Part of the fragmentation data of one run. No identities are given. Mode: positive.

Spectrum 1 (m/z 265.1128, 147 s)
[265.113, 100]
[249.142, 27]
[248.133, 17]
[245.073, 22]
[235.092, 16]
[231.116, 9]
[195.105, 19]
[169.067, 19]
[151.075, 8]
[116.064, 12]
[93.070, 25]

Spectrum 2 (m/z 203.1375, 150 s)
[203.136, 100]
[197.122, 12]
[193.050, 3]
[187.090, 17]
[169.080, 6]
[168.096, 8]
[142.117, 7]
[131.966, 7]
[87.054, 7]

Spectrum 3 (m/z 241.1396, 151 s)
[241.138, 100]
[233.072, 6]
[231.044, 9]
[223.125, 6]
[202.108, 15]
[199.047, 3]
[197.130, 35]
[181.074, 6]
[164.080, 10]
[161.103, 6]
[158.968, 12]
[155.067, 15]
[153.096, 9]
[132.100, 12]
[109.103, 17]

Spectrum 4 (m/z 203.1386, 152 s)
[203.136, 100]
[185.129, 4]
[185.076, 5]
[174.052, 4]
[169.084, 5]
[155.977, 6]
[142.128, 6]
[137.008, 7]
[114.126, 10]
[100.039, 5]
[87.054, 7]

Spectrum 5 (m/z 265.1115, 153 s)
[249.153, 50]
[237.117, 77]
[219.093, 37]
[205.090, 100]

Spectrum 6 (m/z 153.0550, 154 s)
[153.053, 100]
[140.048, 11]
[125.058, 18]
[111.042, 5]
[95.048, 8]
[93.030, 16]

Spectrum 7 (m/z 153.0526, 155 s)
[153.056, 100]
[125.058, 20]
[93.033, 3]

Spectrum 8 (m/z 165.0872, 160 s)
[165.087, 100]
[144.004, 9]
[124.081, 12]
[120.082, 15]

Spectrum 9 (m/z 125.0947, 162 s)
[125.094, 100]
[117.865, 9]
[108.044, 15]
[107.086, 52]
[102.968, 25]

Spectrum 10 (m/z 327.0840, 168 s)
[327.088, 94]
[325.161, 18]
[269.051, 14]
[267.157, 13]
[267.123, 13]
[261.103, 18]
[245.114, 14]
[220.021, 15]
[215.079, 14]
[206.048, 16]
[183.036, 23]
[181.049, 13]
[175.038, 100]
[168.035, 21]
[153.086, 16]
[147.047, 16]
[97.063, 13]
[89.061, 15]

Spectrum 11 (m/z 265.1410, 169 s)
[265.139, 100]
[263.128, 7]
[249.225, 7]
[249.110, 43]
[247.132, 10]
[231.133, 7]
[231.102, 12]
[207.135, 6]
[207.093, 13]
[205.093, 6]
[204.083, 5]
[200.082, 6]
[191.105, 6]
[191.075, 8]
[173.066, 10]
[161.063, 5]
[125.058, 7]
[102.026, 6]

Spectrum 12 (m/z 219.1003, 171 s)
[219.096, 100]
[202.157, 22]
[201.096, 16]
[189.092, 32]
[175.034, 21]
[174.062, 34]
[138.079, 6]
[113.092, 35]

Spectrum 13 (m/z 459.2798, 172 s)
[459.284, 100]
[457.239, 12]
[457.198, 10]
[439.154, 11]
[371.232, 23]
[367.140, 12]
[351.181, 10]
[309.190, 14]
[297.087, 12]
[285.128, 15]
[284.175, 11]
[283.177, 17]
[276.132, 15]
[237.017, 16]
[227.124, 20]
[177.112, 26]
[167.106, 10]
[162.060, 13]

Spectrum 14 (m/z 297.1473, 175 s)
[295.145, 35]
[279.139, 100]
[257.243, 31]
[255.102, 12]
[253.115, 11]
[249.087, 13]
[241.082, 23]
[238.096, 15]
[237.083, 11]
[236.079, 15]
[225.086, 25]
[212.078, 33]
[211.073, 67]
[186.106, 15]
[165.070, 16]
[133.064, 12]
[132.052, 19]
[100.076, 15]

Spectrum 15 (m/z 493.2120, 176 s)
[315.156, 29]
[314.150, 21]
[313.144, 100]
[297.145, 39]
[296.132, 33]
[295.133, 81]
[279.136, 65]
[278.129, 15]
[277.122, 36]
[267.151, 16]
[263.094, 17]
[259.117, 14]
[253.086, 27]
[249.089, 18]
[235.076, 14]
[211.074, 45]
[183.069, 15]
[181.052, 29]

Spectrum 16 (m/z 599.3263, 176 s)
[599.330, 100]
[515.167, 11]
[509.172, 11]
[436.163, 11]
[355.209, 12]
[353.131, 14]
[343.105, 10]
[291.038, 12]
[275.106, 17]
[267.163, 11]
[249.110, 11]
[239.086, 11]
[227.063, 15]
[225.078, 11]
[219.099, 12]
[182.049, 11]
[167.084, 15]
[136.060, 11]

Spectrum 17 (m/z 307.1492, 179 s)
[305.183, 53]
[293.099, 60]
[290.137, 63]
[289.173, 77]
[289.152, 83]
[271.149, 60]
[268.164, 47]
[265.134, 94]
[250.095, 60]
[233.115, 53]
[233.052, 54]
[211.064, 79]
[209.153, 79]
[207.100, 62]
[171.021, 83]
[149.021, 100]
[146.053, 72]
[116.005, 48]

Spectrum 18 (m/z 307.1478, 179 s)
[307.152, 100]
[305.099, 3]
[291.154, 9]
[279.147, 5]
[276.051, 7]
[266.160, 4]
[255.125, 5]
[239.030, 7]
[194.120, 7]
[191.146, 4]
[180.073, 9]
[117.092, 4]
[110.035, 13]

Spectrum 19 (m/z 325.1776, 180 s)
[309.054, 32]
[307.192, 31]
[307.149, 38]
[297.102, 34]
[291.169, 43]
[289.025, 29]
[285.293, 41]
[269.007, 32]
[267.121, 42]
[266.016, 38]
[257.155, 35]
[253.021, 34]
[243.031, 52]
[192.073, 29]
[179.072, 100]
[175.070, 49]
[139.053, 45]
[137.061, 51]

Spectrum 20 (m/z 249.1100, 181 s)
[247.093, 18]
[225.034, 20]
[221.113, 22]
[209.078, 32]
[205.085, 42]
[204.077, 34]
[203.115, 26]
[199.081, 19]
[189.089, 30]
[187.076, 100]
[178.056, 23]
[177.152, 35]
[175.074, 20]
[170.069, 22]
[167.074, 24]
[148.074, 36]
[129.066, 24]
[99.044, 32]

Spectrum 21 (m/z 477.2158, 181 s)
[475.321, 61]
[414.060, 24]
[405.169, 13]
[297.150, 43]
[295.141, 13]
[280.140, 33]
[279.133, 33]
[267.090, 12]
[263.136, 21]
[255.088, 13]
[243.110, 15]
[237.085, 45]
[233.095, 21]
[223.073, 18]
[211.072, 22]
[197.093, 15]
[181.052, 100]
[173.095, 12]

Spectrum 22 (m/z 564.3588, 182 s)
[564.364, 100]
[548.340, 38]
[547.323, 44]
[522.084, 13]
[351.179, 20]
[309.076, 14]
[308.150, 19]
[291.043, 15]
[281.067, 12]
[237.000, 17]
[220.067, 13]
[197.078, 13]
[185.124, 16]
[183.063, 13]
[177.109, 26]
[169.044, 14]
[133.083, 39]
[89.058, 18]

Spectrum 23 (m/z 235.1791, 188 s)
[235.178, 100]
[228.972, 3]
[219.102, 11]
[179.996, 1]
[170.906, 2]
[161.088, 4]
[121.050, 5]
[86.096, 14]

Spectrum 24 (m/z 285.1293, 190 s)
[285.128, 100]
[283.136, 9]
[280.079, 10]
[269.132, 11]
[267.139, 11]
[251.126, 10]
[237.027, 8]
[231.076, 9]
[209.115, 13]
[209.092, 15]
[205.117, 8]
[185.070, 11]
[181.052, 18]
[171.063, 17]
[153.058, 11]
[116.016, 14]
[96.089, 12]
[95.082, 11]

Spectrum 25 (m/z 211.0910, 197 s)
[211.092, 100]
[193.159, 31]
[192.950, 14]
[192.117, 13]
[192.076, 18]
[175.159, 14]
[175.112, 18]
[175.092, 13]
[169.054, 21]
[153.099, 15]
[151.111, 14]
[147.115, 13]
[143.992, 14]
[135.119, 20]
[133.110, 13]
[97.101, 20]
[95.079, 16]
[92.058, 17]

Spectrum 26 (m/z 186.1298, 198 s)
[186.131, 78]
[181.122, 100]
[167.096, 32]
[163.120, 41]
[99.078, 25]
[93.036, 22]

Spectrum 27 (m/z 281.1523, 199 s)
[263.160, 61]
[253.233, 22]
[245.153, 25]
[233.905, 8]
[224.999, 31]
[221.154, 33]
[189.126, 38]
[188.114, 28]
[187.109, 38]
[165.075, 89]
[149.062, 46]
[149.026, 33]
[147.113, 42]
[110.913, 13]
[107.047, 100]
[103.975, 8]

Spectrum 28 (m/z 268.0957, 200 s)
[251.127, 44]
[249.151, 100]
[249.117, 32]
[223.072, 34]
[209.122, 36]
[190.135, 31]
[189.130, 34]
[189.019, 42]
[179.143, 43]
[177.093, 29]
[175.076, 31]
[173.094, 39]
[143.092, 58]
[139.080, 53]
[125.053, 34]
[103.052, 55]
[99.043, 47]
[95.048, 40]

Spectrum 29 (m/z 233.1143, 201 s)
[233.112, 100]
[231.173, 8]
[157.066, 6]
[136.085, 8]
[119.048, 5]
[97.065, 7]
[86.093, 7]

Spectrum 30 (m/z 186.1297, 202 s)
[186.129, 77]
[181.946, 15]
[181.124, 25]
[167.111, 17]
[167.067, 21]
[164.121, 23]
[163.115, 100]
[144.990, 13]
[109.103, 8]
[107.054, 12]

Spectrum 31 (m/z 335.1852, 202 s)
[335.188, 100]
[318.201, 7]
[299.180, 6]
[299.122, 5]
[291.094, 6]
[281.055, 8]
[267.161, 10]
[209.078, 5]
[197.079, 6]
[167.068, 10]
[127.034, 7]

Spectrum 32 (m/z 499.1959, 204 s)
[499.196, 100]
[497.180, 29]
[361.127, 8]
[346.165, 8]
[311.182, 6]
[311.157, 8]
[269.108, 6]
[268.081, 6]
[261.112, 6]
[245.093, 8]
[233.117, 9]
[229.085, 6]
[217.156, 7]
[191.108, 7]
[171.098, 6]
[157.082, 7]
[146.050, 6]
[138.067, 10]

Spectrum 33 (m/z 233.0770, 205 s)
[233.076, 100]
[223.035, 4]
[217.114, 4]
[214.107, 3]
[210.031, 4]
[202.101, 5]
[176.087, 3]
[86.100, 8]

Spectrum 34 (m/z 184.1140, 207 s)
[184.111, 100]
[179.106, 24]
[172.179, 5]
[167.141, 12]
[167.026, 11]
[165.123, 14]
[163.111, 8]
[162.099, 15]
[161.097, 37]
[160.004, 14]
[159.968, 18]
[155.033, 9]
[153.047, 10]
[132.975, 12]
[119.900, 2]
[102.077, 14]
[95.089, 13]
[83.051, 10]

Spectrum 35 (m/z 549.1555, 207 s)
[549.163, 100]
[547.165, 7]
[534.152, 7]
[437.076, 7]
[391.203, 7]
[381.720, 10]
[365.071, 7]
[353.175, 7]
[341.934, 7]
[325.064, 8]
[315.158, 8]
[285.129, 7]
[263.159, 8]
[263.123, 7]
[226.134, 9]
[189.126, 8]
[185.082, 10]
[163.108, 9]

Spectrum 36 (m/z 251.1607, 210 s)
[251.161, 100]
[249.143, 8]
[237.085, 2]
[235.233, 8]
[233.119, 3]
[189.163, 6]
[167.050, 9]
[153.091, 5]
[147.078, 9]
[117.091, 7]
[91.053, 8]

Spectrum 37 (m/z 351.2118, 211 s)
[351.213, 100]
[349.199, 6]
[349.165, 11]
[335.182, 4]
[334.204, 5]
[333.204, 6]
[332.174, 4]
[303.067, 4]
[295.214, 4]
[293.158, 4]
[270.154, 4]
[229.040, 7]
[225.076, 4]
[205.125, 7]
[181.047, 3]
[170.079, 6]
[153.053, 5]
[136.059, 4]

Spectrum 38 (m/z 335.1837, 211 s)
[335.182, 100]
[333.161, 7]
[331.681, 8]
[311.077, 9]
[300.153, 12]
[299.090, 18]
[295.120, 8]
[285.098, 9]
[262.181, 8]
[259.092, 6]
[255.142, 11]
[240.165, 8]
[221.079, 11]
[203.034, 9]
[199.098, 9]
[185.083, 8]
[181.046, 10]
[97.026, 8]

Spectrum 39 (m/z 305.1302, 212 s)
[305.132, 100]
[289.177, 9]
[287.145, 10]
[287.054, 10]
[281.109, 11]
[271.110, 9]
[265.139, 14]
[259.045, 7]
[253.790, 9]
[241.151, 11]
[239.239, 11]
[219.137, 7]
[214.138, 8]
[163.099, 7]
[163.069, 9]
[149.097, 9]
[148.102, 8]
[107.083, 14]

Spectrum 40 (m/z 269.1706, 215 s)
[267.158, 82]
[253.139, 100]
[251.235, 87]
[235.089, 75]
[233.151, 69]
[228.227, 91]
[223.132, 64]
[211.071, 39]
[207.134, 39]
[193.120, 91]
[189.163, 39]
[185.117, 79]
[180.113, 75]
[179.105, 54]
[163.077, 79]
[153.123, 100]
[111.043, 64]

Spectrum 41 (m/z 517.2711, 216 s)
[480.136, 16]
[452.270, 23]
[323.149, 16]
[315.157, 17]
[308.109, 16]
[301.070, 16]
[286.120, 16]
[283.183, 23]
[275.091, 20]
[211.168, 100]
[209.148, 26]
[205.073, 29]
[197.082, 16]
[193.160, 18]
[175.152, 21]
[149.130, 27]
[135.117, 16]
[95.088, 19]

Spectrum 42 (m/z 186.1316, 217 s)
[186.131, 70]
[181.127, 41]
[167.106, 10]
[164.115, 12]
[163.112, 100]
[146.961, 20]
[145.103, 22]
[127.095, 11]
[99.063, 16]
[97.044, 15]

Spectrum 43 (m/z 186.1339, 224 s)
[186.132, 44]
[163.114, 100]
[160.074, 11]
[145.100, 14]
[127.095, 11]
[110.028, 11]
[107.052, 5]
[89.040, 15]
[75.027, 6]

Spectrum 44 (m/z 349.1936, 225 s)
[347.168, 47]
[331.178, 89]
[313.164, 50]
[307.204, 60]
[289.077, 100]
[282.175, 41]
[267.022, 52]
[235.127, 53]
[231.824, 41]
[200.192, 47]
[188.086, 42]
[187.091, 48]
[179.110, 69]
[173.058, 53]
[167.065, 96]
[147.073, 44]
[137.052, 57]
[111.081, 65]

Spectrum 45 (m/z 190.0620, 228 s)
[190.061, 100]
[179.085, 10]
[176.041, 4]
[161.096, 10]
[133.103, 21]
[105.068, 11]

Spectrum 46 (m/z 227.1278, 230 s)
[227.124, 100]
[211.128, 23]
[210.190, 31]
[203.010, 26]
[181.123, 21]
[167.142, 25]
[129.087, 31]
[128.076, 47]
[113.060, 17]
[107.048, 24]

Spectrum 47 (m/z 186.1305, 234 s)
[186.130, 96]
[182.126, 3]
[181.125, 67]
[169.089, 4]
[165.117, 6]
[164.117, 17]
[163.114, 100]
[157.130, 4]
[146.110, 10]
[145.102, 9]
[128.062, 7]
[127.092, 8]

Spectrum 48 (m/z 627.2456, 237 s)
[625.328, 12]
[434.950, 11]
[426.109, 12]
[417.149, 34]
[239.143, 14]
[234.092, 11]
[210.074, 12]
[209.079, 100]
[208.968, 11]
[191.068, 21]
[184.065, 13]
[182.084, 13]
[182.050, 27]
[181.085, 16]
[181.050, 26]
[177.053, 11]
[167.070, 20]
[137.060, 13]

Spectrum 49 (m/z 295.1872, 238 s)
[293.173, 45]
[279.137, 100]
[277.183, 41]
[241.171, 36]
[237.088, 28]
[231.091, 27]
[223.077, 37]
[209.117, 43]
[197.156, 27]
[197.112, 29]
[191.144, 34]
[191.100, 26]
[181.127, 31]
[172.085, 34]
[161.068, 27]
[121.068, 45]
[119.087, 49]
[92.057, 27]

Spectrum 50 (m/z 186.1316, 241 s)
[186.129, 81]
[181.126, 27]
[164.115, 8]
[164.062, 3]
[163.936, 7]
[163.114, 100]
[145.101, 16]
[142.120, 3]
[127.092, 5]

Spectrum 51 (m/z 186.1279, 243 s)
[186.129, 68]
[182.132, 5]
[181.125, 33]
[169.084, 4]
[165.122, 3]
[164.112, 4]
[163.114, 100]
[158.074, 3]
[151.110, 3]
[145.098, 4]
[127.095, 6]
[122.065, 3]
[109.103, 5]
[83.086, 4]
[79.024, 4]

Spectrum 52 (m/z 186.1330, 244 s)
[186.130, 98]
[182.123, 9]
[181.123, 42]
[169.121, 3]
[167.115, 6]
[164.117, 7]
[163.114, 100]
[134.014, 4]
[129.091, 4]
[127.090, 12]
[121.070, 3]
[89.039, 6]
[79.019, 5]

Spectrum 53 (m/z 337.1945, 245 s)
[335.215, 100]
[335.183, 96]
[319.187, 35]
[317.200, 52]
[294.082, 32]
[291.216, 36]
[291.159, 25]
[290.226, 38]
[278.195, 30]
[264.130, 26]
[225.049, 43]
[205.119, 35]
[176.116, 31]
[165.053, 38]
[161.100, 58]
[149.058, 50]
[97.024, 35]
[85.068, 48]

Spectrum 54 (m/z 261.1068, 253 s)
[261.111, 100]
[227.159, 12]
[206.109, 7]
[202.046, 7]
[201.167, 7]
[183.106, 4]
[134.071, 6]
[95.044, 9]

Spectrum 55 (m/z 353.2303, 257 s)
[353.227, 100]
[351.222, 26]
[351.172, 22]
[336.189, 9]
[331.099, 12]
[326.886, 9]
[319.193, 10]
[319.077, 9]
[317.167, 9]
[313.140, 10]
[309.171, 12]
[297.182, 9]
[272.115, 10]
[243.140, 11]
[165.126, 14]
[128.086, 14]
[125.100, 11]
[101.060, 15]

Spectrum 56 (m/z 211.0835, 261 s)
[211.086, 100]
[209.098, 6]
[197.017, 6]
[195.145, 10]
[195.011, 9]
[178.061, 9]
[176.110, 8]
[176.080, 11]
[169.074, 6]
[168.074, 7]
[167.069, 5]
[152.001, 5]
[151.108, 8]
[146.097, 3]
[125.096, 6]
[108.054, 3]

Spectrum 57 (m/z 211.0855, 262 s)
[211.085, 100]
[195.135, 5]
[193.063, 11]
[182.984, 9]
[182.093, 10]
[169.089, 14]
[169.058, 6]
[168.078, 8]
[149.056, 8]
[125.059, 9]
[120.082, 9]
[119.076, 8]
[93.071, 16]
[91.053, 12]

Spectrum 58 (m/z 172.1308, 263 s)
[156.109, 26]
[155.104, 100]
[111.114, 26]
[111.077, 17]
[109.099, 20]

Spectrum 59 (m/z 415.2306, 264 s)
[415.228, 100]
[405.711, 12]
[381.199, 11]
[378.265, 12]
[317.218, 14]
[295.210, 10]
[263.087, 14]
[228.126, 13]
[227.126, 24]
[213.091, 15]
[203.145, 14]
[191.072, 30]
[190.112, 13]
[189.112, 23]
[181.052, 12]
[155.108, 10]
[125.092, 14]
[93.068, 16]

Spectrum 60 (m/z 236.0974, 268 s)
[234.173, 28]
[231.885, 30]
[231.043, 32]
[229.991, 27]
[227.057, 43]
[206.977, 48]
[194.150, 38]
[193.117, 24]
[183.062, 28]
[183.034, 26]
[165.160, 16]
[97.105, 33]
[87.106, 44]
[86.098, 100]

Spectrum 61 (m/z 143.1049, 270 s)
[143.106, 100]
[131.976, 10]
[125.098, 8]
[101.074, 10]
[97.101, 9]

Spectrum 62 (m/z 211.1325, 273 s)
[211.135, 100]
[195.138, 16]
[193.120, 56]
[168.079, 15]
[163.144, 12]
[135.072, 16]

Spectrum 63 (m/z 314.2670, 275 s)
[314.264, 62]
[312.218, 19]
[298.170, 30]
[296.260, 30]
[295.219, 28]
[279.251, 59]
[278.249, 100]
[278.219, 37]
[276.225, 34]
[259.193, 30]
[248.240, 26]
[245.068, 24]
[225.015, 20]
[211.204, 24]
[178.135, 24]
[153.090, 20]
[125.098, 20]
[90.976, 22]

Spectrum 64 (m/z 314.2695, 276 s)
[314.272, 81]
[297.255, 25]
[297.076, 26]
[294.207, 22]
[280.199, 19]
[279.246, 36]
[278.244, 100]
[277.179, 33]
[248.234, 59]
[236.104, 18]
[195.167, 16]
[189.109, 16]
[181.081, 17]
[165.084, 21]
[155.182, 21]
[125.056, 20]
[112.119, 25]
[88.083, 27]

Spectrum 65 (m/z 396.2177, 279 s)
[396.221, 100]
[382.193, 5]
[379.254, 15]
[378.206, 5]
[377.270, 28]
[348.197, 13]
[296.151, 7]
[295.225, 8]
[265.215, 6]
[263.014, 5]
[247.084, 6]
[208.046, 6]
[183.092, 5]
[180.003, 6]
[178.033, 7]
[175.107, 9]
[169.119, 5]
[151.113, 6]

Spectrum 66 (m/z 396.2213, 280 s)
[396.220, 100]
[381.226, 2]
[379.251, 3]
[377.262, 3]
[377.233, 2]
[360.205, 5]
[359.253, 3]
[350.236, 3]
[348.197, 5]
[330.183, 3]
[295.055, 3]
[279.209, 2]
[215.177, 2]
[200.154, 3]
[188.052, 2]
[173.094, 3]
[126.106, 3]
[95.086, 3]

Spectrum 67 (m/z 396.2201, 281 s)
[396.219, 100]
[394.260, 7]
[377.273, 17]
[361.233, 8]
[358.253, 8]
[315.157, 9]
[312.921, 8]
[295.223, 7]
[209.118, 8]
[188.013, 7]
[180.009, 12]
[165.125, 10]
[163.080, 8]
[162.982, 7]
[150.134, 9]
[133.097, 7]
[125.095, 10]
[121.101, 8]

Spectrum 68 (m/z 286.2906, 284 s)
[286.293, 42]
[255.088, 4]
[245.076, 4]
[241.276, 4]
[241.233, 20]
[240.233, 100]
[232.144, 4]
[183.171, 4]
[183.087, 3]
[133.102, 4]
[109.100, 4]
[95.082, 5]

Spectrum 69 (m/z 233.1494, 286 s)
[233.147, 100]
[211.976, 9]
[209.063, 8]
[207.053, 10]
[206.978, 10]
[189.085, 8]
[169.123, 12]
[142.077, 12]

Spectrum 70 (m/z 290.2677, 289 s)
[290.265, 100]
[288.299, 26]
[288.258, 8]
[288.208, 17]
[273.144, 17]
[273.103, 15]
[258.078, 18]
[254.250, 15]
[246.791, 9]
[243.151, 13]
[242.248, 27]
[237.238, 21]
[212.237, 5]
[175.115, 21]
[166.100, 15]
[161.129, 9]
[134.961, 7]
[97.102, 11]

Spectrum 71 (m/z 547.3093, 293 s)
[545.340, 57]
[529.305, 100]
[511.301, 45]
[509.315, 32]
[449.245, 29]
[401.225, 27]
[369.232, 25]
[359.212, 51]
[327.095, 29]
[245.134, 57]
[228.127, 31]
[213.111, 50]
[211.023, 27]
[177.123, 25]
[155.100, 26]
[127.109, 32]
[125.096, 51]
[115.075, 27]

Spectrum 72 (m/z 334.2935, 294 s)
[334.298, 100]
[332.157, 9]
[317.286, 22]
[316.291, 15]
[316.196, 13]
[315.191, 12]
[291.277, 11]
[290.122, 17]
[280.270, 11]
[277.095, 19]
[276.127, 14]
[249.077, 9]
[185.132, 17]
[167.988, 26]
[167.072, 18]
[165.056, 14]
[151.141, 13]
[127.079, 22]

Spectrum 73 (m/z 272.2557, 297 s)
[272.257, 37]
[255.246, 15]
[255.145, 4]
[254.247, 100]
[237.185, 6]
[236.238, 8]
[230.996, 3]
[224.234, 13]
[223.029, 4]
[217.014, 4]
[199.026, 3]
[177.163, 4]
[175.116, 8]
[138.091, 4]
[99.076, 5]
[97.100, 7]

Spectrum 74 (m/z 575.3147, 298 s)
[573.386, 30]
[573.336, 35]
[557.301, 28]
[539.364, 45]
[539.287, 47]
[401.217, 100]
[393.220, 28]
[387.193, 60]
[385.188, 36]
[383.210, 52]
[369.192, 32]
[335.182, 39]
[267.147, 27]
[265.130, 30]
[245.022, 28]
[189.117, 47]
[175.099, 31]
[147.114, 31]

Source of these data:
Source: Homo sapiens
Instrument: maXis
Preparation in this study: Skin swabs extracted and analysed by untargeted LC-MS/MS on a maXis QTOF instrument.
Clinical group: psoriasis
Material: skin swab
Data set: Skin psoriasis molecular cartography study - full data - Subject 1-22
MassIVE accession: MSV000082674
